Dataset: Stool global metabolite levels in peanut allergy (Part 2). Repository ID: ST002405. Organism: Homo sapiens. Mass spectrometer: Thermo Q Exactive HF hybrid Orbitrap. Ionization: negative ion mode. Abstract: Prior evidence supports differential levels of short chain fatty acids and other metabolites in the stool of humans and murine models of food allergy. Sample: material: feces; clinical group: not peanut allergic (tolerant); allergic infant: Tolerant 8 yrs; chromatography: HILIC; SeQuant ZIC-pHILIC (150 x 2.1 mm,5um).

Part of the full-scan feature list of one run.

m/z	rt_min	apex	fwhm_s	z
116.071	28.80	8.1e4	26	-
93.018	28.85	4.6e4	37	-
98.024	28.85	3.8e4	51	-
129.055	28.87	3.8e4	13	-
89.038	28.89	6.5e4	7	-
92.033	28.89	4.0e4	32	-
89.008	28.98	7.1e4	10	-
120.972	28.98	4.3e4	26	-
94.963	29.00	4.0e4	7	-
93.018	29.02	3.9e4	7	-
91.039	29.04	7.1e4	36	-
90.986	29.06	3.5e4	10	-
89.039	29.09	6.3e4	12	-
93.018	29.09	4.4e4	25	-
89.008	29.11	7.2e4	12	-
90.955	29.11	3.5e4	12	-
116.959	29.15	5.3e4	11	-
89.038	29.17	6.6e4	11	-
116.071	29.24	8.4e4	40	1
89.008	29.24	7.5e4	12	-
129.055	29.26	4.7e4	48	-
90.955	29.26	3.6e4	12	-
122.967	29.28	1.6e5	28	-
121.029	29.33	1.3e5	30	-
162.960	29.33	1.1e5	51	-
116.959	29.33	4.6e4	14	-
101.023	29.35	4.2e4	22	-
120.971	29.39	4.1e4	17	-
90.954	29.41	3.7e4	25	-
281.249	29.43	4.5e4	8	-
120.972	29.46	3.8e4	12	-
121.029	29.48	1.3e5	11	-
89.039	29.50	7.4e4	21	-
90.986	29.50	3.5e4	20	-
89.008	29.57	7.1e4	7	-
94.963	29.57	3.6e4	15	-
89.038	29.73	7.1e4	9	-
308.883	29.73	5.3e4	17	-
121.029	29.79	1.1e5	16	-
116.071	29.90	8.8e4	14	-
91.039	29.92	8.0e4	48	-
89.039	29.92	7.3e4	9	-
